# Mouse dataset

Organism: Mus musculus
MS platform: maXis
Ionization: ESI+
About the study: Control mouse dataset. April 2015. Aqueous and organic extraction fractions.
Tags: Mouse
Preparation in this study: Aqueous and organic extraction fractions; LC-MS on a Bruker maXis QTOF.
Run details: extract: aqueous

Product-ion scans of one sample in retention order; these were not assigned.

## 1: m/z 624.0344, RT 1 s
331.9529 2
351.9602 2
353.9566 1
393.9688 4
413.9757 2
415.9702 2
455.9842 2
475.9909 3
477.9883 5
540.0042 13
541.0089 2
558.0145 4
622.0286 100
624.0298 2

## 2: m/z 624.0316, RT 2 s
289.9418 1
331.9521 2
351.9604 2
393.9684 4
413.9757 2
415.9730 2
455.9855 3
475.9931 3
477.9869 5
540.0048 14
541.0078 3
558.0144 4
622.0289 100
624.0328 3

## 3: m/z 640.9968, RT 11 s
264.9880 25
340.0086 26
353.0677 24
375.8658 30
415.4650 29
439.2682 25
487.4429 30
495.3623 29
519.9881 25
540.0110 36
555.9659 26
582.0019 32
602.0272 100
622.0232 35

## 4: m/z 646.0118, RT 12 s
238.9279 8
262.0449 8
287.9793 9
352.8696 8
362.8767 9
396.4354 11
407.7933 8
408.8510 8
430.1354 9
483.6543 10
498.8369 11
534.8285 12
603.0520 8
644.0115 100

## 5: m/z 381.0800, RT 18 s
110.0729 12
127.0623 8
146.9774 22
161.0255 11
169.9849 13
201.9318 14
203.0531 100
219.0474 13
227.0601 10
227.1055 12
238.9994 9
241.7673 9
379.1151 15
381.0800 17

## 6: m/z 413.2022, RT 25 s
110.0688 21
129.1023 14
136.0709 20
137.0441 51
153.0459 21
163.9689 11
181.0966 17
182.0867 14
184.0697 11
187.1073 100
188.1095 13
199.1081 41
209.0924 22
227.1022 15

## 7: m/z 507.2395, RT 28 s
102.0590 16
143.1190 39
145.0585 30
148.0561 19
157.0585 25
171.1146 18
183.1113 31
184.0728 17
193.0820 18
201.1254 30
202.0813 100
269.1273 18
287.1688 34
315.1692 30

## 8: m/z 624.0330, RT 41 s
291.9373 1
331.9524 1
351.9585 1
393.9688 3
413.9756 2
415.9716 2
455.9870 3
475.9908 3
477.9871 5
540.0057 13
541.0053 3
558.0146 3
622.0283 100
624.0309 3

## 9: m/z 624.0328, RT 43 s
289.9419 1
331.9532 2
351.9608 2
393.9688 3
413.9763 3
415.9708 2
455.9842 2
475.9944 4
477.9875 5
540.0049 13
541.0088 2
558.0161 6
622.0287 100
624.0328 3

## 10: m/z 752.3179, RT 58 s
120.0840 37
146.0659 27
177.0972 27
186.0815 34
205.0972 27
243.1051 37
258.1053 37
298.1036 30
355.1210 37
372.1463 40
390.1772 53
474.1950 27
519.2148 39
752.3151 100

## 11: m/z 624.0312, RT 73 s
290.9249 1
331.9517 2
351.9595 1
393.9679 3
413.9754 2
415.9706 2
455.9867 2
475.9912 3
477.9886 5
540.0054 15
541.0073 3
558.0137 4
622.0281 100
624.0304 3

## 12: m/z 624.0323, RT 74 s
269.9356 2
331.9525 2
351.9579 2
393.9699 3
413.9753 2
415.9692 3
455.9860 3
475.9944 3
477.9876 5
540.0049 14
541.0056 2
558.0151 5
622.0283 100
624.0317 2

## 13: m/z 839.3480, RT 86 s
207.1133 18
315.1293 25
349.1414 23
459.1979 28
460.1804 21
477.2052 21
516.2006 19
588.2405 19
605.2472 24
606.2476 21
733.2940 23
821.3478 19
822.3361 21
839.3515 100

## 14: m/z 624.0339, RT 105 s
289.9436 1
331.9534 2
393.9710 4
413.9782 2
415.9709 2
455.9863 3
457.9809 1
475.9920 3
477.9876 6
540.0047 12
541.0054 2
558.0141 4
622.0284 100
624.0334 3

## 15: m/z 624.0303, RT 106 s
331.9544 2
351.9597 2
353.9536 1
393.9702 3
413.9764 2
415.9691 2
455.9843 3
475.9901 3
477.9873 6
540.0043 13
541.0072 2
558.0142 4
622.0280 100
624.0307 3

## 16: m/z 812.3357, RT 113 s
207.1117 25
345.1391 17
363.1479 22
384.1465 15
397.1383 15
450.2039 16
543.2154 20
561.2349 19
578.2379 15
618.2570 14
705.2818 17
722.9731 15
723.3033 29
812.3355 100

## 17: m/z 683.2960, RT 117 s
145.0551 8
198.0876 8
209.0888 7
216.0955 7
298.0117 8
314.0537 7
329.1389 8
347.0617 7
540.0030 10
622.0255 100
623.0441 13
624.0350 11
665.2903 8
683.2875 8

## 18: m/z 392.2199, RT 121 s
129.1025 25
139.0425 16
147.1121 44
171.1111 18
173.0073 17
181.1002 29
184.0767 37
201.1273 17
215.1173 18
226.1550 23
238.1201 42
244.1638 100
301.1877 16
330.1687 17

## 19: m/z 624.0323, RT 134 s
331.9524 2
351.9613 1
393.9694 2
413.9766 2
415.9706 2
455.9859 2
457.9835 1
475.9925 3
477.9891 5
540.0051 13
541.0074 2
558.0161 5
622.0285 100
624.0310 3

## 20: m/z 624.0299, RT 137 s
289.9394 1
331.9526 2
351.9569 1
393.9697 4
413.9735 2
415.9724 2
455.9862 2
475.9938 4
477.9885 5
540.0052 13
541.0076 2
558.0165 4
622.0289 100
624.0310 3

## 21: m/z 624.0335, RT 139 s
331.9539 2
351.9572 2
393.9702 4
413.9758 2
415.9715 2
455.9863 2
457.9815 1
475.9942 3
477.9886 5
540.0046 13
541.0070 2
558.0143 5
622.0288 100
624.0298 2

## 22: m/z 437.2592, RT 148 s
129.1021 100
130.0851 37
147.1149 23
158.0923 24
173.1297 22
201.1229 23
211.1543 26
236.1336 24
253.1624 50
258.1487 29
371.2356 24
399.2341 71
400.2278 30
437.2560 47

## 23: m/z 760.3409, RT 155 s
129.1021 100
183.1460 27
185.0899 61
196.0592 29
213.0844 52
230.1509 26
249.1091 34
326.1694 56
377.2007 30
454.2308 25
455.2448 30
478.2435 36
752.3344 27
760.3381 79

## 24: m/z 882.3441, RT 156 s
207.1105 15
227.1023 49
265.1048 12
476.1969 100
477.2039 22
543.2051 13
591.2064 13
615.2510 18
622.0224 14
648.2476 15
690.2750 15
740.7285 15
777.2975 13
882.3480 65

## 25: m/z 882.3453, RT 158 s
207.1093 17
227.1021 36
371.1578 14
407.1538 13
476.1975 100
477.2038 17
478.1909 12
591.2120 16
633.2538 19
648.2475 16
690.2808 15
777.3001 14
864.3401 13
882.3416 94

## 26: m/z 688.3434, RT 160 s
102.0509 19
185.0977 16
196.0591 16
213.1312 16
218.1468 21
229.0806 27
229.1084 22
245.0781 47
331.1269 19
358.1248 40
471.2070 23
481.0099 16
579.2458 20
688.3417 100

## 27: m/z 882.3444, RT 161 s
199.1052 13
207.1111 17
227.1004 22
235.1070 14
284.1223 18
371.1536 12
407.1557 13
458.1883 14
476.1960 100
477.1996 26
633.2471 13
690.2725 12
777.3010 19
882.3409 77

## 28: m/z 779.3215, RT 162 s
120.0791 23
199.1057 22
199.1769 19
227.0998 20
284.1268 25
285.1255 18
371.1561 18
417.1734 34
460.2042 100
461.2009 21
546.2217 27
603.2340 18
690.2659 27
779.3205 78

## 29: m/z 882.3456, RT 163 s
207.1102 16
227.1009 21
235.1086 14
371.1555 16
458.1837 15
476.1971 100
477.1997 18
543.2040 9
591.2178 9
633.2501 11
648.2426 14
690.2692 15
777.3038 17
882.3450 65

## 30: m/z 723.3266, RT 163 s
127.0861 16
155.0802 22
207.1137 19
235.1080 23
244.1270 100
301.1518 58
336.1508 24
388.1742 20
462.1905 23
480.2094 25
489.2180 24
489.2561 23
706.3351 20
723.3266 55

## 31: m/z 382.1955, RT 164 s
110.0719 40
116.0688 16
120.0790 32
136.0751 44
141.1014 17
173.1264 100
174.1310 21
182.0809 25
198.1250 19
201.1239 19
233.0630 19
280.0872 19
295.1934 17
343.1942 17

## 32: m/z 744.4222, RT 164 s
126.0911 82
214.1560 71
242.1491 54
272.1595 95
325.1871 47
331.1968 71
343.1978 57
379.1938 42
396.2231 45
414.2311 69
432.2453 55
549.3035 51
726.4060 52
744.4194 100

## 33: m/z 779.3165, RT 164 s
199.1077 37
227.1034 29
284.1229 47
320.1254 41
371.1530 24
417.1833 21
424.1836 20
442.1943 38
460.2022 100
461.2079 34
546.2164 22
632.2444 19
690.2747 33
779.3139 81

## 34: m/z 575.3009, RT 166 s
129.1010 14
185.1637 100
186.1655 15
189.0870 25
213.1581 16
216.1341 12
217.0831 28
234.1441 28
272.0865 17
290.0996 15
302.1328 12
333.2098 16
506.1657 14
518.2070 14

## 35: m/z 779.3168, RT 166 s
199.1045 56
205.0916 24
227.1040 51
284.1212 28
320.1227 28
342.1324 30
371.1562 21
417.1725 27
460.2010 99
461.2070 22
546.2203 44
603.2395 25
690.2704 36
779.3187 100

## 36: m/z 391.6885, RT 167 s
110.0725 100
115.0484 41
129.0666 32
129.1011 48
136.0766 23
155.0811 24
156.0768 78
157.0769 27
173.1259 34
185.0549 30
201.1198 26
202.0833 23
215.1346 25
226.1120 28

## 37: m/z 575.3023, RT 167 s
169.0988 16
185.1636 100
186.1701 24
189.0824 29
199.0704 19
213.1561 15
217.0812 38
234.1435 20
290.0965 34
304.1173 16
333.2122 23
432.2773 16
488.1566 16
506.1705 19

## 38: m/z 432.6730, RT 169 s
110.0691 44
120.0819 36
129.1021 61
136.0750 30
199.1056 31
207.1088 34
213.0867 29
227.1018 31
240.1346 34
268.1122 100
304.1366 27
324.1134 49
397.1445 37
432.6727 52

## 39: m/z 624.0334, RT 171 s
289.9438 1
331.9548 2
393.9684 2
413.9750 3
415.9719 2
455.9856 2
457.9803 1
475.9905 3
477.9888 6
540.0054 11
541.0062 2
558.0162 4
622.0281 100
624.0326 2

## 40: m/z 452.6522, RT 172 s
120.0804 65
129.1017 52
136.0736 39
144.0769 23
147.1093 25
162.0898 25
167.0814 24
205.0981 31
207.1109 100
217.0848 24
322.1012 27
343.1055 53
406.1429 26
452.6519 31

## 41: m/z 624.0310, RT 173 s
331.9523 2
333.9463 1
351.9610 2
393.9705 3
413.9768 2
415.9709 2
455.9878 3
475.9921 4
477.9877 6
540.0062 12
541.0095 2
558.0154 4
622.0286 100
624.0316 3

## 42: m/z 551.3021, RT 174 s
129.1019 51
130.0482 28
141.1009 54
169.0961 100
173.0884 20
195.0732 24
199.1108 19
240.1337 51
241.0784 23
257.1997 26
275.2061 22
337.1887 30
342.1301 36
413.1630 16

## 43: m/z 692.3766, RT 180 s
102.0548 16
141.1017 37
169.0959 72
195.0736 30
213.0864 29
240.1335 82
241.0793 30
311.1677 17
337.1866 20
342.1282 100
343.1324 19
360.1383 24
408.2220 24
413.1664 35

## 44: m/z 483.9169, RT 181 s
129.1017 100
153.1002 26
187.1074 42
199.0681 24
203.0629 25
216.1340 29
217.0815 23
234.1423 84
272.0860 24
283.1412 25
290.0965 37
301.1474 30
396.2226 24
414.2333 36

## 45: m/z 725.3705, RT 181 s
129.1000 54
147.1117 21
187.1097 26
217.0773 29
234.1409 24
290.1022 25
301.1454 38
333.2075 21
400.2158 30
414.2265 48
432.2809 25
501.2691 21
600.3345 21
725.3758 100

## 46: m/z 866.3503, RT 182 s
199.1067 11
207.1116 20
227.1015 29
235.1056 11
284.1234 16
371.1536 14
407.1546 15
442.1936 16
460.2027 100
461.2054 22
632.2490 9
633.2494 14
777.3038 15
866.3483 64

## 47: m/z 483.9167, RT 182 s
110.0689 31
129.1020 100
136.0725 36
143.1156 30
147.1103 36
171.1075 32
186.1272 33
207.1165 36
234.1432 73
272.0875 40
290.0941 41
333.2141 31
396.2289 53
414.2330 45

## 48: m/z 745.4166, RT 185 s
167.0748 6
169.0938 8
201.1310 6
225.1169 8
240.1276 7
253.1674 7
342.1217 6
399.2406 11
400.2404 7
451.2523 7
601.0295 6
617.3655 6
729.4022 7
745.4177 100

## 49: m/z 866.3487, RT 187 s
185.0911 9
199.1059 10
207.1120 17
213.0848 9
227.1021 20
284.1231 13
292.1308 9
442.1935 12
460.2009 100
461.2031 18
633.2521 12
634.2515 9
690.2628 9
866.3484 50

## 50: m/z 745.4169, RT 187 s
157.0935 5
169.1314 5
248.1216 7
253.1612 6
272.1581 7
383.2265 7
399.2313 6
413.1689 6
481.2674 9
486.2684 7
617.3632 13
622.0247 6
728.4002 6
745.4183 100

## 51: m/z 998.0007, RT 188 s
169.0941 35
213.0847 31
241.0796 31
315.1973 29
342.1289 46
343.1304 24
360.1340 25
413.1674 27
431.1872 27
470.2078 25
782.4272 49
783.3998 30
855.4580 25
997.9971 100

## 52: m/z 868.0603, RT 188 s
185.0905 30
213.0840 58
227.1020 44
373.1342 23
407.1554 25
442.1942 25
454.2278 34
460.2051 100
461.2035 40
633.2476 27
690.2701 22
843.4122 24
866.3517 63
868.0628 25

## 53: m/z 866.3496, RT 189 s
185.0922 17
199.1059 19
207.1092 26
213.0850 18
227.1017 24
235.1049 14
284.1202 16
326.1697 15
371.1619 14
407.1556 18
460.2020 100
633.2474 16
777.3055 14
866.3466 47

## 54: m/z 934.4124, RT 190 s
120.0820 17
219.1453 28
247.1439 37
258.1094 20
330.1709 21
345.1418 17
413.1686 17
417.2121 16
489.1847 19
504.2438 31
648.2910 16
688.2685 38
916.3943 17
934.4075 100

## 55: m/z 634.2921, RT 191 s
120.0833 36
129.1030 55
130.0609 44
171.0732 35
175.0872 50
204.1331 48
217.0845 36
235.1076 100
236.1110 44
245.0851 38
256.1625 59
263.1039 32
370.2421 37
444.2017 41

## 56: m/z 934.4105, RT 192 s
304.1257 28
316.1570 30
345.1389 37
348.1935 35
395.1532 31
406.1582 30
482.1929 39
500.1852 31
505.2381 33
587.2221 29
666.3201 32
689.3105 30
917.4464 33
934.4055 100

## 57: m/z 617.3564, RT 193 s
110.0709 12
136.0725 17
197.1264 11
225.1171 11
253.1642 30
399.2373 19
413.9791 10
477.9821 11
482.2769 12
498.3069 17
540.0024 19
558.0175 22
615.3633 11
617.3595 100

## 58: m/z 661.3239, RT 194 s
120.0788 41
129.0992 81
171.1505 43
189.0856 43
205.1179 72
299.0881 41
394.7125 43
396.2146 72
400.2129 48
414.2317 80
500.2124 42
506.1670 60
510.2257 67
513.2994 100

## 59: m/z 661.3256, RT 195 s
129.1001 39
181.0553 23
182.0787 29
205.1176 47
206.1153 30
213.0882 37
290.0971 38
301.1457 26
304.1160 27
414.2308 61
415.2393 27
506.1660 52
510.2429 24
513.2986 100

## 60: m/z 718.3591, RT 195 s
131.1168 49
199.0653 22
219.1309 22
225.1205 30
241.0844 28
242.1487 100
258.1069 53
259.0917 31
328.1201 21
352.1170 20
371.1946 43
441.1954 29
500.2393 30
701.3575 20

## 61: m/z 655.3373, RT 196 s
129.1046 12
159.0770 13
166.0845 19
171.1096 16
199.1074 48
201.0972 13
205.1147 12
212.0674 17
229.0929 100
231.1019 16
296.1578 23
314.1699 47
342.1754 40
427.2467 12

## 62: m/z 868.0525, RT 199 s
101.0702 57
189.1231 96
196.0612 56
213.0874 81
244.0951 88
284.1234 79
360.1320 57
413.1682 65
460.2036 100
528.1877 82
656.2470 93
657.2542 55
844.3602 84
866.3353 64

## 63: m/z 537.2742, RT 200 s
110.0699 20
120.0819 22
129.1002 28
130.0821 22
173.1279 100
185.1232 21
200.1381 18
208.1057 18
227.0615 19
245.0712 21
249.1259 26
274.1403 29
279.1032 28
325.1361 21

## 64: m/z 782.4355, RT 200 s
201.1255 16
244.1261 20
272.1573 14
341.1795 100
342.1817 32
343.1885 10
350.0992 13
353.2128 22
371.2266 14
412.2174 22
414.2758 9
442.2567 9
558.2698 9
782.4269 11

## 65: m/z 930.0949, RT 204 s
129.1018 24
159.1128 29
187.1042 31
205.1176 65
213.0863 72
230.1496 22
283.1763 22
326.1665 100
343.2015 22
444.1718 21
454.2243 26
829.0391 35
829.3691 34
930.0913 31

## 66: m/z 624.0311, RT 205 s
331.9519 1
351.9596 1
373.9606 1
393.9675 3
413.9779 2
415.9728 2
455.9857 3
475.9934 3
477.9896 5
540.0043 11
541.0073 2
558.0162 4
622.0291 100
624.0309 2

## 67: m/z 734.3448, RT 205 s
129.1019 30
207.1097 24
227.0668 22
245.0774 40
261.1308 19
316.1118 100
317.1158 23
349.2080 38
387.1459 71
388.1499 26
424.6510 19
486.2094 21
563.2491 18
730.8277 17

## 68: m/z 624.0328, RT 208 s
331.9537 2
351.9600 1
393.9722 3
413.9760 1
415.9706 2
455.9866 2
475.9933 3
477.9881 5
540.0038 12
541.0093 2
558.0156 4
622.0286 100
624.0324 2

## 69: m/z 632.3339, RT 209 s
120.0756 17
129.1001 26
136.0706 17
141.1030 22
175.1176 17
185.0898 17
187.1059 31
201.1213 26
247.1077 17
272.1693 100
273.1741 19
455.2434 37
455.7378 24
540.2615 17

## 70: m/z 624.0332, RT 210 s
289.9438 1
331.9551 1
393.9681 2
413.9771 2
415.9731 2
455.9866 3
475.9910 3
477.9883 5
540.0045 12
541.0071 2
558.0162 4
622.0287 100
624.0304 3

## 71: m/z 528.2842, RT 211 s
129.1014 100
130.0505 33
147.0765 96
159.1129 36
173.1291 56
175.1157 37
185.1276 34
185.1624 31
207.1170 52
215.1358 44
243.1294 35
244.1262 39
270.1757 35
299.1743 50

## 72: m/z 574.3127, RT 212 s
110.0709 43
120.0821 31
129.1006 33
132.0766 65
171.1128 36
173.1280 32
209.0582 40
226.0797 36
243.1072 100
285.1174 33
294.1452 31
295.1033 46
312.1270 54
313.1139 48

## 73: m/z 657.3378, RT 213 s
118.0833 22
129.1035 30
130.0475 24
183.1136 19
199.1091 25
227.1009 80
231.0920 19
235.1060 24
356.1388 77
357.1645 25
376.1709 20
456.2187 21
473.2211 100
474.2201 37

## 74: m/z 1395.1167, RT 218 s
185.0889 19
205.1165 25
343.1984 20
413.1648 37
454.2323 46
656.2472 18
669.2990 21
727.2936 19
826.3527 24
1030.4617 23
1292.5697 22
1293.0712 17
1386.6218 16
1395.1229 100

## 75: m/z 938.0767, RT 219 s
118.0855 28
185.0915 52
187.1080 34
204.0857 31
205.1176 68
213.0849 66
219.1308 100
220.1364 39
413.1692 40
454.2293 49
727.2858 28
826.6697 28
870.3779 28
935.4207 29

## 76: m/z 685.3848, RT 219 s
129.1034 34
183.1474 37
200.1406 47
212.1007 40
213.1154 36
230.1117 61
231.0989 36
243.1450 37
248.1255 74
325.1845 45
339.2014 45
458.2563 100
459.2525 35
622.0203 75

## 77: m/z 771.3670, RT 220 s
185.1642 54
199.1086 24
213.1595 100
214.1546 25
215.1367 25
227.1060 38
299.1784 24
326.2462 29
357.1561 24
473.2214 53
474.2269 28
481.2105 29
753.3701 30
771.3674 38

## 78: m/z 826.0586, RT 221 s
136.0755 21
205.1172 37
206.1160 29
258.1070 21
302.1443 27
361.1802 22
407.1885 100
408.1964 24
495.2271 22
551.2970 33
644.0197 26
714.8344 21
823.3976 30
824.4089 27

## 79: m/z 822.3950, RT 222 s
155.0794 10
253.1161 16
302.1487 17
311.1720 12
388.2259 10
389.1929 10
398.2013 17
407.1918 100
408.1943 29
409.2051 10
416.2121 13
494.2211 19
717.3490 15
822.3928 37

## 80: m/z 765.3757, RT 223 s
129.1028 17
155.0784 15
198.0830 15
240.1363 18
253.1199 16
254.1524 19
283.1552 18
302.1488 27
342.1674 16
407.1881 100
408.1879 23
544.2405 15
554.3017 16
660.3296 29

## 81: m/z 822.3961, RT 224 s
156.0761 11
205.1180 13
253.1167 14
302.1424 20
380.1932 12
389.1890 14
398.2061 11
407.1921 100
408.1948 27
494.2211 28
570.2954 11
718.3502 16
786.3817 10
822.4012 37

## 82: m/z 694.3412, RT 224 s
110.0724 28
169.0938 44
173.1268 100
201.1223 29
217.0770 29
229.1194 53
234.1408 35
273.1718 30
282.1093 30
299.1681 31
327.1862 29
499.3157 29
585.3239 30
694.3484 33

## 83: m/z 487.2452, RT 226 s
110.0707 69
120.0791 49
129.1019 100
136.0737 47
173.1265 66
177.0552 41
184.0707 86
201.1249 71
226.1559 96
229.0923 55
253.0979 40
297.1904 56
300.1976 59
428.2867 46

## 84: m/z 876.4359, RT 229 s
276.1523 19
303.1217 17
385.2122 17
428.2387 21
488.2039 19
557.2650 19
583.2850 23
601.2897 33
640.3037 16
658.3118 18
689.3751 16
745.3426 23
858.4191 23
876.4367 100

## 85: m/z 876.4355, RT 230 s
171.1086 15
301.1601 18
342.1442 15
417.2154 13
453.1942 14
573.3122 13
583.2809 21
601.2913 15
640.3047 14
727.3338 15
775.3922 14
858.4131 15
858.4488 20
876.4357 100

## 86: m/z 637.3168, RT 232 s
129.1016 53
171.1115 36
202.0815 35
214.1170 26
259.1019 64
273.1546 51
301.1508 36
330.1771 77
340.1581 28
344.1946 35
358.1711 100
359.1755 37
443.2619 67
471.2559 52

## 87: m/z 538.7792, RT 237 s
102.0559 21
104.0532 16
110.0711 22
120.0805 20
129.1018 100
141.1027 16
187.1425 61
201.0871 19
213.0849 38
215.1385 24
226.1155 30
240.1293 32
241.1291 17
405.2092 15

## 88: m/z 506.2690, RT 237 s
110.0718 26
116.0687 20
120.0787 24
129.1016 25
136.0717 20
173.0855 18
183.1462 23
187.1462 21
197.1266 20
231.1063 16
255.0646 100
256.0675 19
313.2291 17
350.1647 19

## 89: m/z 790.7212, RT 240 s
101.0690 25
129.0995 31
136.0744 39
173.0852 22
187.1048 29
187.1428 100
215.1364 27
217.0818 35
395.1755 27
451.7160 24
585.2842 22
594.2925 23
594.8077 23
623.2797 24

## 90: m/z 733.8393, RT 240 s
120.0789 28
130.0503 34
147.0774 65
167.0801 25
185.0960 26
201.0853 26
207.1141 24
218.1120 92
219.1153 23
235.1130 26
242.1469 24
244.0898 37
320.1571 100
705.3005 23

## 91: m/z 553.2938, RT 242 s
110.0703 50
120.0820 60
129.1010 100
136.0730 52
143.1167 38
156.0781 38
157.1348 40
159.0913 52
171.1097 59
201.1262 41
205.0992 41
227.1050 39
424.1484 45
465.2052 62
